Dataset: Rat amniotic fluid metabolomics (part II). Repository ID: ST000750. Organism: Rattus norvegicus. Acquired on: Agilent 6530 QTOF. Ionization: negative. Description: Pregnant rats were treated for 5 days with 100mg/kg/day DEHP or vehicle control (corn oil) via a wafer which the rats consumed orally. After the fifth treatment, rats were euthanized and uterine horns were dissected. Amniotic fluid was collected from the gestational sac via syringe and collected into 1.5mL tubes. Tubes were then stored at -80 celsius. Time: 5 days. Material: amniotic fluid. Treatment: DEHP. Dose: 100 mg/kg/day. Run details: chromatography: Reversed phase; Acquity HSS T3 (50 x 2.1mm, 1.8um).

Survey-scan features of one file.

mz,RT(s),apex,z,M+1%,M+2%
876.575,1465,8.6e2,1,72,-
193.857,1465,1.7e3,-,-,-
179.841,1466,1.2e3,-,-,-
271.836,1466,1.1e3,-,-,-
177.848,1466,9.8e2,-,-,-
353.344,1466,8.4e2,-,-,-
191.862,1466,2.1e3,-,-,-
215.869,1466,1.6e3,-,-,-
174.867,1466,1.3e3,-,-,-
576.865,1466,8.8e2,-,-,-
209.834,1467,1.8e3,-,-,-
235.858,1467,8.9e2,-,-,-
832.510,1468,1.1e3,1,55,-
195.849,1468,9.0e2,-,-,-
920.562,1468,1.3e3,1,57,-
233.861,1468,1.2e3,-,-,-
279.870,1468,9.1e2,-,-,-
842.549,1469,1.5e3,1,52,52
269.839,1469,1.1e3,-,-,-
886.551,1469,9.1e2,-,-,-
102.933,1470,3.1e3,-,-,-
102.953,1470,2.5e3,-,-,-
393.163,1470,1.1e3,-,-,-
300.902,1470,9.7e2,-,-,-
596.294,1471,1.5e3,1,39,-
594.213,1471,1.4e3,1,29,-
740.521,1471,8.8e2,1,65,-
600.244,1471,3.7e3,1,35,66
590.217,1471,3.4e3,1,33,92
586.261,1471,2.7e3,1,38,68
790.558,1471,1.0e3,-,-,-
260.911,1471,1.0e3,-,-,-
598.282,1471,8.5e2,-,-,-
828.576,1472,2.8e3,-,-,-
814.500,1472,2.1e3,1,55,-
188.902,1472,8.7e2,-,-,-
346.906,1472,8.4e2,-,-,-
473.400,1472,3.9e3,1,37,-
180.972,1472,1.3e3,-,-,-
519.403,1472,1.3e3,-,-,-
508.876,1472,1.2e3,-,-,-
876.471,1472,1.2e3,-,-,-
882.486,1472,9.0e2,1,47,-
175.959,1473,8.6e2,-,-,-
829.581,1473,1.5e3,1,34,-
149.919,1474,1.4e3,-,-,-
232.916,1474,1.4e3,-,-,-
148.932,1474,1.1e3,-,-,-
278.911,1474,1.0e3,-,-,-
446.903,1474,8.5e2,-,-,-
369.241,1474,8.6e2,-,-,-
104.951,1475,8.9e2,-,-,-
973.539,1475,1.5e3,1,65,-
142.928,1476,1.9e3,-,-,-
905.557,1476,1.7e3,-,-,-
911.571,1476,1.6e3,1,65,-
833.554,1476,1.1e3,1,79,49
765.569,1477,3.7e3,1,60,47
788.975,1477,3.6e3,1,21,-
670.471,1477,3.3e3,1,54,23
215.033,1477,1.2e3,-,-,-
179.895,1477,1.1e3,-,-,-
126.881,1477,1.0e3,-,-,-
213.915,1477,9.6e2,-,-,-
383.185,1477,9.5e2,-,-,-
861.546,1477,9.2e2,1,51,-
542.239,1477,4.0e3,1,36,79
552.265,1477,3.9e3,1,35,-
560.213,1477,2.7e3,1,38,-
584.525,1477,2.6e3,1,35,-
566.248,1477,2.5e3,1,45,52
906.587,1477,2.1e3,1,57,-
211.917,1477,2.1e3,-,-,-
790.503,1477,2.0e3,1,52,-
764.574,1477,1.8e3,-,-,-
520.243,1477,1.8e3,-,-,-
327.186,1477,1.3e3,-,-,-
606.201,1477,1.3e3,1,44,99
900.559,1477,1.0e3,1,76,-
774.609,1477,1.0e3,-,-,-
167.836,1477,9.4e2,-,-,-
355.159,1477,9.2e2,-,-,-
484.271,1477,9.0e2,-,-,-
858.496,1477,8.5e2,1,58,-
221.946,1477,8.5e2,-,-,-
164.837,1478,2.3e3,-,-,-
153.869,1478,1.9e3,-,-,-
554.252,1478,1.8e3,1,50,-
155.866,1478,1.5e3,-,-,-
620.217,1478,1.3e3,1,36,79
810.568,1478,1.2e3,1,59,-
137.894,1478,1.2e3,-,-,-
145.032,1478,1.2e3,-,-,-
169.834,1478,1.1e3,-,-,-
852.469,1478,1.1e3,-,-,-
522.243,1478,8.5e2,-,-,-
967.005,1478,1.1e3,-,-,-
698.913,1479,1.2e3,-,-,-
189.919,1479,9.7e2,-,-,-
316.945,1480,8.6e2,-,-,-
772.531,1481,3.7e3,1,45,16
851.629,1481,1.2e3,-,-,-
976.507,1481,2.4e3,1,53,26
982.527,1481,1.1e3,1,49,-
898.499,1481,9.5e2,1,51,45
376.925,1481,9.2e2,-,-,-
908.521,1482,3.0e3,1,50,20
914.536,1482,2.9e3,1,44,17
393.156,1482,1.0e3,-,-,-
966.484,1482,1.0e3,1,51,51
904.517,1482,9.9e2,-,-,-
768.534,1482,4.0e3,1,50,51
836.540,1482,2.0e3,1,50,44
348.953,1482,1.5e3,-,-,-
393.163,1482,1.3e3,-,-,-
159.979,1482,1.2e3,-,-,-
140.897,1482,9.0e2,-,-,-
367.358,1483,1.3e3,1,29,-
171.947,1483,8.5e2,-,-,-
165.895,1483,1.8e3,-,-,-
101.024,1484,2.3e3,-,-,-
232.917,1484,1.3e3,-,-,-
829.578,1485,1.3e3,1,42,-
195.849,1485,1.2e3,-,-,-
884.510,1485,1.0e3,-,-,-
271.834,1485,9.2e2,-,-,-
102.934,1486,3.1e3,-,-,-
812.581,1486,2.5e3,1,50,23
127.871,1487,1.2e3,-,-,-
187.873,1487,9.0e2,-,-,-
279.872,1487,8.9e2,-,-,-
128.880,1487,2.3e3,-,-,-
194.924,1487,1.6e3,-,-,-
189.870,1487,1.0e3,-,-,-
801.610,1487,1.0e3,-,-,-
187.880,1487,8.8e2,-,-,-
203.886,1488,2.8e3,-,-,-
716.523,1488,2.5e3,1,53,17
195.812,1488,2.1e3,-,-,-
177.845,1488,9.7e2,-,-,-
187.937,1488,8.9e2,-,-,-
184.897,1488,1.8e3,-,-,-
403.165,1488,1.5e3,-,-,-
381.260,1488,1.2e3,1,25,36
233.859,1488,9.7e2,-,-,-
215.956,1488,9.3e2,-,-,-
175.958,1488,9.2e2,-,-,-
192.928,1489,3.7e3,-,-,-
182.900,1489,2.2e3,-,-,-
379.268,1489,2.2e3,-,-,-
384.163,1489,1.0e3,-,-,-
338.909,1489,9.5e2,-,-,-
940.550,1489,3.4e3,1,54,21
428.187,1489,2.5e3,1,34,-
391.288,1489,1.7e3,1,34,-
369.239,1489,1.2e3,-,-,-
540.313,1489,9.8e2,-,-,-
207.923,1490,3.1e3,-,-,-
348.953,1490,2.2e3,-,-,-
400.159,1490,1.1e3,-,-,-
243.889,1490,1.0e3,-,-,-
140.896,1490,9.5e2,-,-,-
862.539,1490,2.6e3,1,53,46
215.870,1490,1.6e3,-,-,-
930.523,1490,1.4e3,1,48,52
456.218,1490,1.3e3,-,-,-
362.945,1491,2.9e3,-,-,-
148.932,1491,1.8e3,-,-,-
890.523,1491,1.4e3,-,-,-
924.509,1491,1.0e3,1,58,-
992.493,1491,1.0e3,-,-,-
344.095,1491,8.8e2,-,-,-
193.943,1491,1.1e3,-,-,-
102.938,1492,3.3e3,-,-,-
248.962,1492,2.0e3,-,-,-
209.834,1492,1.7e3,-,-,-
269.840,1492,1.4e3,-,-,-
271.836,1492,1.1e3,-,-,-
150.933,1492,9.9e2,-,-,-
161.849,1492,9.1e2,-,-,-
233.862,1492,1.0e3,-,-,-
187.879,1492,1.0e3,-,-,-
777.614,1493,3.3e3,-,-,-
778.599,1493,2.2e3,-,-,-
845.601,1493,9.3e2,-,-,-
790.541,1493,1.8e3,1,53,-
130.878,1494,1.9e3,-,-,-
378.918,1494,1.8e3,-,-,-
232.916,1494,1.3e3,-,-,-
199.805,1494,1.1e3,-,-,-
189.919,1494,1.1e3,-,-,-
260.906,1494,9.4e2,-,-,-
279.868,1494,9.0e2,-,-,-
838.596,1494,2.2e3,1,57,-
877.645,1494,1.2e3,-,-,-
137.898,1494,8.7e2,-,-,-
748.529,1495,1.7e3,-,-,-
508.877,1495,1.0e3,-,-,-
179.842,1495,8.7e2,-,-,-
132.870,1495,3.3e3,-,-,-
878.597,1495,3.0e3,1,67,25
102.953,1495,2.4e3,-,-,-
188.902,1497,1.1e3,-,-,-
102.934,1497,3.5e3,-,-,-
742.538,1497,2.3e3,1,55,-
886.552,1497,8.4e2,-,-,-
269.842,1498,1.1e3,-,-,-
344.092,1499,1.1e3,-,-,-
217.866,1499,1.0e3,-,-,-
323.218,1499,8.7e2,-,-,-
834.526,1499,2.3e3,1,51,25
256.236,1499,1.9e3,-,-,-
902.518,1499,1.1e3,1,43,39
171.946,1499,1.1e3,-,-,-
393.158,1499,1.1e3,-,-,-
896.502,1499,1.0e3,-,-,-
964.483,1499,9.7e2,1,55,-
231.931,1500,2.1e3,-,-,-
172.870,1500,1.9e3,-,-,-
209.920,1500,1.5e3,-,-,-
140.896,1500,1.0e3,-,-,-
820.569,1500,9.6e2,-,-,-
363.946,1500,9.2e2,-,-,-
428.187,1500,2.5e3,1,41,-
456.218,1500,1.2e3,-,-,-
221.901,1500,1.0e3,-,-,-
400.158,1500,9.1e2,-,-,-
278.894,1500,9.1e2,-,-,-
203.972,1501,2.9e3,-,-,-
990.568,1501,2.7e3,1,56,22
171.139,1501,2.6e3,-,-,-
194.925,1501,1.6e3,-,-,-
980.537,1501,1.2e3,-,-,-
193.942,1501,1.1e3,-,-,-
974.521,1501,8.8e2,1,49,57
138.895,1501,3.8e3,-,-,-
984.549,1501,3.3e3,1,58,19
227.201,1501,2.7e3,-,-,-
159.947,1501,2.5e3,-,-,-
912.550,1501,2.3e3,1,47,48
571.497,1501,1.3e3,1,43,42
327.185,1501,1.2e3,-,-,-
344.095,1501,9.7e2,-,-,-
431.195,1501,9.4e2,-,-,-
175.954,1501,9.1e2,-,-,-
115.955,1502,2.3e3,-,-,-
940.539,1502,1.3e3,1,68,-
352.918,1502,2.1e3,-,-,-
215.870,1502,1.2e3,-,-,-
790.598,1503,2.3e3,1,65,75
800.626,1503,2.2e3,1,58,21
886.564,1503,1.7e3,1,62,-
667.474,1503,1.0e3,-,-,-
289.917,1503,9.2e2,-,-,-
610.542,1504,3.0e3,1,45,-
790.593,1504,2.3e3,1,64,-
898.579,1505,3.8e3,1,50,16
696.489,1505,3.2e3,1,60,-
966.565,1505,1.3e3,1,63,-
820.563,1505,2.6e3,1,55,43
197.808,1505,2.4e3,-,-,-
960.549,1505,1.5e3,1,55,-
888.555,1506,1.2e3,1,52,51
189.870,1506,1.0e3,-,-,-
174.869,1506,1.5e3,-,-,-
135.900,1506,1.5e3,-,-,-
381.374,1506,1.2e3,1,28,-
125.874,1507,1.2e3,-,-,-
180.972,1507,1.1e3,-,-,-
195.849,1507,1.1e3,-,-,-
853.645,1508,1.1e3,-,-,-
102.939,1508,3.5e3,-,-,-
233.863,1508,1.3e3,-,-,-
148.935,1508,1.1e3,-,-,-
880.607,1508,8.6e2,1,69,-
393.167,1509,9.6e2,-,-,-
260.906,1509,9.3e2,-,-,-
284.929,1509,8.7e2,-,-,-
886.546,1510,1.1e3,1,42,-
700.529,1510,3.9e3,1,44,13
764.583,1510,3.2e3,1,38,21
768.520,1510,9.9e2,1,40,-
818.550,1511,1.2e3,1,47,-
238.933,1511,8.9e2,-,-,-
765.589,1512,1.5e3,-,-,-
368.889,1512,9.2e2,-,-,-
284.923,1512,9.2e2,-,-,-
304.914,1513,2.5e3,-,-,-
508.876,1513,1.2e3,-,-,-
482.875,1513,9.8e2,-,-,-
391.290,1513,9.3e2,-,-,-
842.534,1514,1.8e3,1,56,-
446.903,1514,8.8e2,-,-,-
184.901,1515,1.2e3,-,-,-
300.901,1516,9.6e2,-,-,-
230.873,1517,1.5e3,-,-,-
248.963,1518,1.8e3,-,-,-
327.182,1518,8.6e2,-,-,-
574.221,1519,1.3e3,-,-,-
173.957,1519,2.2e3,-,-,-
584.251,1519,8.5e2,1,52,81
858.586,1520,1.3e3,1,59,-
289.921,1520,9.4e2,-,-,-
576.218,1520,9.1e2,-,-,-
259.869,1520,8.8e2,-,-,-
232.916,1520,1.5e3,-,-,-
726.544,1520,1.5e3,1,39,-
183.857,1520,1.1e3,-,-,-
180.973,1520,1.1e3,-,-,-
780.569,1520,9.9e2,1,37,44
260.907,1520,9.0e2,-,-,-
207.923,1521,1.6e3,-,-,-
871.617,1521,1.2e3,1,67,-
856.609,1521,1.8e3,1,50,-
776.558,1521,1.6e3,1,47,-
115.953,1522,1.8e3,-,-,-
793.599,1522,1.2e3,-,-,-
194.926,1522,9.0e2,-,-,-
233.861,1522,8.7e2,-,-,-
818.531,1522,1.3e3,1,64,-
148.933,1522,1.2e3,-,-,-
602.526,1522,1.0e3,1,39,-
175.957,1522,8.7e2,-,-,-
698.498,1523,1.1e3,1,59,-
939.605,1523,1.1e3,-,-,-
938.595,1523,1.1e3,-,-,-
852.661,1523,9.2e2,1,63,-
842.625,1523,1.2e3,1,57,-
886.544,1523,1.1e3,1,65,-
698.503,1524,1.1e3,-,-,-
938.603,1524,1.0e3,-,-,-
300.901,1525,9.1e2,-,-,-
482.877,1526,9.0e2,-,-,-
231.928,1526,9.3e2,-,-,-
165.895,1527,2.1e3,-,-,-
233.860,1527,9.3e2,-,-,-
874.581,1528,1.5e3,1,45,-
796.565,1528,1.3e3,1,46,50
195.851,1529,1.0e3,-,-,-
199.848,1530,1.3e3,-,-,-
148.939,1530,8.6e2,-,-,-
346.901,1530,8.6e2,-,-,-
777.563,1531,1.0e3,-,-,-
173.957,1531,1.7e3,-,-,-
287.836,1532,1.3e3,-,-,-
857.611,1532,8.6e2,-,-,-
372.902,1532,1.3e3,-,-,-
291.790,1532,8.5e2,-,-,-
159.949,1533,1.1e3,-,-,-
199.851,1533,1.3e3,-,-,-
246.889,1533,1.1e3,-,-,-
155.866,1534,1.3e3,-,-,-
465.306,1535,1.2e3,1,32,-
826.551,1535,1.0e3,1,60,-
256.234,1535,1.0e3,-,-,-
284.878,1535,3.0e3,-,-,-
215.875,1535,9.2e2,-,-,-
219.838,1536,8.9e2,-,-,-
744.553,1536,3.1e3,1,44,-
259.872,1536,1.5e3,-,-,-
829.646,1537,1.4e3,1,69,29
278.898,1537,1.0e3,-,-,-
207.924,1537,1.3e3,-,-,-
287.834,1537,1.0e3,-,-,-
794.570,1538,1.3e3,1,56,33
231.870,1538,8.8e2,-,-,-
834.617,1538,1.7e3,1,31,-
171.139,1538,1.5e3,-,-,-
115.921,1539,3.5e3,-,-,-
149.919,1539,1.6e3,-,-,-
900.595,1539,2.0e3,1,55,22
822.584,1539,1.7e3,1,66,52
962.562,1539,9.0e2,1,45,-
968.582,1539,8.7e2,1,79,-
822.577,1540,1.8e3,1,62,49
174.873,1540,9.1e2,-,-,-
882.625,1540,8.8e2,1,52,-
349.205,1540,9.8e2,-,-,-
289.916,1540,9.2e2,-,-,-
159.947,1541,1.5e3,-,-,-
138.895,1541,2.1e3,-,-,-
195.812,1541,1.8e3,-,-,-
446.903,1541,8.6e2,-,-,-
651.475,1542,1.4e3,1,34,39
167.837,1542,1.1e3,-,-,-
199.805,1542,9.5e2,-,-,-
278.885,1542,1.1e3,-,-,-
271.837,1542,1.0e3,-,-,-
923.649,1543,1.8e3,1,73,29
846.636,1543,1.4e3,-,-,-
184.904,1543,1.1e3,-,-,-
985.621,1543,1.0e3,-,-,-
941.615,1543,8.9e2,-,-,-
148.942,1544,9.0e2,-,-,-
845.636,1544,1.8e3,-,-,-
248.963,1545,1.8e3,-,-,-
159.946,1545,1.1e3,-,-,-
231.928,1545,9.4e2,-,-,-
270.847,1546,1.0e3,-,-,-
215.874,1546,1.0e3,-,-,-
